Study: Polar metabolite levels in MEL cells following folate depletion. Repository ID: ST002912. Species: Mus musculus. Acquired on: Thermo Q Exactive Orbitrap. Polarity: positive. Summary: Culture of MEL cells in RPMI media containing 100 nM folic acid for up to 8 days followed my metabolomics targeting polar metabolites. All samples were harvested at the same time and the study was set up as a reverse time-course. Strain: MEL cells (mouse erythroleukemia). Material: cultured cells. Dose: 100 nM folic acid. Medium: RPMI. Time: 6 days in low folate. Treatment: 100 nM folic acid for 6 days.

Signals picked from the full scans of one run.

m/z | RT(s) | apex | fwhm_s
74.096 | 4 | 1.5e7 | 7
130.159 | 25 | 2.8e6 | 7
74.096 | 31 | 7.3e6 | 9
74.096 | 46 | 5.6e6 | 7
130.159 | 46 | 3.7e6 | 45
74.096 | 56 | 4.9e6 | 10
74.096 | 68 | 5.0e6 | 10
74.096 | 77 | 4.0e6 | 6
74.096 | 81 | 4.3e6 | 6
74.096 | 87 | 4.1e6 | 9
385.273 | 95 | 2.2e6 | 6
838.557 | 95 | 1.9e6 | 7
884.542 | 95 | 1.9e6 | 7
339.289 | 95 | 9.2e5 | 6
577.518 | 95 | 8.5e5 | 9
904.589 | 96 | 2.1e6 | 9
902.574 | 96 | 1.7e6 | 7
810.528 | 96 | 1.5e6 | 7
930.424 | 96 | 1.5e6 | 6
836.542 | 96 | 1.4e6 | 7
627.533 | 96 | 1.1e6 | 10
834.529 | 96 | 9.6e5 | 9
812.543 | 96 | 9.2e5 | 7
749.528 | 96 | 8.6e5 | 13
625.518 | 96 | 8.3e5 | 9
832.584 | 97 | 1.2e7 | 11
764.520 | 97 | 4.1e6 | 11
792.588 | 97 | 3.9e6 | 13
830.568 | 97 | 2.5e6 | 11
87.399 | 97 | 2.4e6 | 4
738.506 | 97 | 2.1e6 | 13
856.582 | 97 | 1.9e6 | 10
820.619 | 97 | 1.9e6 | 11
854.567 | 97 | 1.7e6 | 10
902.393 | 97 | 1.7e6 | 7
790.536 | 97 | 1.6e6 | 14
885.366 | 97 | 8.9e5 | 7
860.614 | 97 | 8.5e5 | 13
89.842 | 97 | 8.3e5 | 6
786.523 | 97 | 7.4e5 | 13
436.341 | 98 | 5.7e6 | 10
784.583 | 99 | 2.5e7 | 14
808.583 | 99 | 2.0e7 | 13
782.568 | 99 | 1.8e7 | 14
806.568 | 99 | 1.3e7 | 13
810.598 | 99 | 1.0e7 | 13
780.552 | 99 | 9.0e6 | 13
766.536 | 99 | 8.6e6 | 14
834.598 | 99 | 7.5e6 | 13
794.603 | 99 | 7.3e6 | 13
768.588 | 99 | 7.0e6 | 14
391.284 | 99 | 6.7e6 | 11
770.603 | 99 | 6.4e6 | 17
740.522 | 99 | 5.2e6 | 16
757.556 | 99 | 3.6e6 | 14
81.394 | 99 | 3.0e6 | 6
763.593 | 99 | 2.6e6 | 20
720.551 | 99 | 2.3e6 | 17
804.552 | 99 | 2.1e6 | 13
750.539 | 99 | 2.0e6 | 19
797.622 | 99 | 1.9e6 | 17
813.618 | 99 | 1.8e6 | 19
778.537 | 99 | 1.7e6 | 13
818.604 | 99 | 1.6e6 | 11
792.551 | 99 | 1.5e6 | 10
755.539 | 99 | 1.1e6 | 17
725.529 | 99 | 1.1e6 | 13
149.023 | 99 | 1.0e6 | 20
87.175 | 99 | 1.0e6 | 13
858.597 | 99 | 1.0e6 | 11
748.522 | 99 | 1.0e6 | 13
794.566 | 99 | 9.2e5 | 14
752.519 | 99 | 8.9e5 | 16
760.510 | 99 | 8.1e5 | 10
743.577 | 99 | 7.7e5 | 13
798.597 | 99 | 7.2e5 | 19
758.568 | 100 | 5.1e7 | 17
744.589 | 100 | 9.1e6 | 17
772.583 | 100 | 6.5e6 | 17
766.572 | 100 | 2.6e6 | 13
84.285 | 100 | 2.3e6 | 11
692.521 | 100 | 1.7e6 | 13
770.566 | 100 | 1.4e6 | 17
87.511 | 100 | 1.1e6 | 11
722.509 | 100 | 1.0e6 | 11
690.541 | 100 | 1.0e6 | 16
728.521 | 100 | 1.0e6 | 16
82.955 | 100 | 9.9e5 | 7
796.582 | 100 | 7.6e5 | 10
822.634 | 100 | 7.4e5 | 16
760.583 | 102 | 1.2e8 | 19
732.553 | 102 | 7.0e7 | 16
786.599 | 102 | 5.7e7 | 19
706.537 | 102 | 2.2e7 | 17
746.604 | 102 | 2.1e7 | 22
704.521 | 102 | 1.1e7 | 16
718.573 | 102 | 1.1e7 | 17
746.568 | 102 | 1.1e7 | 17
730.537 | 102 | 1.0e7 | 13
772.619 | 102 | 7.7e6 | 20
756.552 | 102 | 7.4e6 | 16
84.509 | 102 | 5.5e6 | 13
692.557 | 102 | 3.7e6 | 19
812.613 | 102 | 3.7e6 | 17
796.618 | 102 | 3.7e6 | 17
769.592 | 102 | 3.4e6 | 16
774.597 | 102 | 3.3e6 | 19
744.553 | 102 | 3.1e6 | 17
771.607 | 102 | 3.0e6 | 17
754.536 | 102 | 2.7e6 | 14
84.620 | 102 | 2.4e6 | 10
724.526 | 102 | 2.1e6 | 17
81.506 | 102 | 1.4e6 | 11
776.581 | 102 | 1.2e6 | 14
716.557 | 102 | 1.1e6 | 14
84.396 | 102 | 1.0e6 | 11
716.521 | 102 | 1.0e6 | 16
78.503 | 102 | 9.7e5 | 10
437.402 | 102 | 8.8e5 | 14
733.590 | 102 | 8.7e5 | 20
702.505 | 102 | 8.3e5 | 14
678.505 | 103 | 6.6e6 | 16
399.250 | 103 | 5.9e6 | 10
718.537 | 103 | 3.7e6 | 17
814.630 | 103 | 2.8e6 | 20
703.573 | 103 | 2.3e6 | 19
444.308 | 103 | 1.9e6 | 10
742.573 | 103 | 1.5e6 | 14
800.614 | 103 | 1.5e6 | 19
752.556 | 103 | 1.3e6 | 22
701.557 | 103 | 9.7e5 | 14
690.505 | 103 | 7.7e5 | 13
811.665 | 105 | 1.4e6 | 24
391.341 | 105 | 9.6e5 | 14
462.415 | 105 | 9.1e5 | 14
434.383 | 105 | 8.9e5 | 14
376.259 | 105 | 8.4e6 | 13
393.285 | 106 | 4.6e7 | 12
436.399 | 106 | 2.5e6 | 17
421.317 | 106 | 2.4e7 | 13
408.368 | 106 | 1.8e6 | 16
449.348 | 107 | 5.4e6 | 14
377.262 | 107 | 2.1e6 | 13
84.507 | 107 | 1.9e6 | 26
81.393 | 107 | 9.6e5 | 13
87.398 | 107 | 7.4e5 | 20
332.206 | 108 | 8.6e5 | 11
304.175 | 109 | 1.3e6 | 10
84.619 | 109 | 8.1e5 | 14
813.683 | 110 | 1.7e6 | 65
812.669 | 110 | 7.9e5 | 17
344.219 | 110 | 7.2e5 | 7
299.161 | 111 | 1.3e6 | 7
524.371 | 112 | 5.5e6 | 19
522.355 | 113 | 6.8e6 | 17
508.376 | 113 | 1.4e6 | 18
288.289 | 113 | 9.1e5 | 17
158.154 | 115 | 9.5e5 | 16
74.096 | 116 | 3.0e6 | 177
236.149 | 116 | 1.5e6 | 7
113.060 | 116 | 1.3e6 | 9
496.339 | 116 | 1.3e7 | 17
482.360 | 116 | 2.4e6 | 17
494.324 | 116 | 1.5e6 | 15
272.131 | 118 | 2.2e6 | 7
264.180 | 118 | 1.2e6 | 7
219.122 | 118 | 1.2e6 | 7
217.107 | 118 | 1.2e6 | 9
230.211 | 119 | 8.5e6 | 10
275.269 | 119 | 3.5e6 | 10
251.185 | 119 | 1.1e6 | 7
163.133 | 119 | 9.2e5 | 9
468.308 | 120 | 1.3e6 | 16
220.133 | 120 | 7.6e5 | 10
520.337 | 120 | 7.3e5 | 16
301.284 | 122 | 2.5e6 | 12
216.196 | 122 | 1.6e6 | 10
261.253 | 122 | 7.9e5 | 9
476.306 | 122 | 7.3e5 | 9
84.509 | 123 | 1.1e6 | 9
244.190 | 125 | 1.0e7 | 7
289.248 | 125 | 9.1e6 | 6
226.180 | 125 | 5.9e6 | 9
388.254 | 125 | 1.8e6 | 7
432.280 | 125 | 1.3e6 | 8
146.117 | 125 | 8.2e5 | 7
308.170 | 125 | 7.5e5 | 7
343.295 | 125 | 7.4e5 | 12
180.102 | 126 | 7.7e5 | 10
286.164 | 126 | 2.1e6 | 7
258.133 | 126 | 8.2e5 | 7
124.087 | 128 | 1.2e6 | 6
193.143 | 128 | 8.2e5 | 9
344.227 | 128 | 2.5e6 | 7
273.253 | 128 | 1.3e6 | 20
135.101 | 129 | 1.5e6 | 7
300.289 | 129 | 8.6e5 | 26
212.164 | 129 | 7.6e5 | 9
84.508 | 131 | 9.6e5 | 7
275.232 | 131 | 8.8e5 | 5
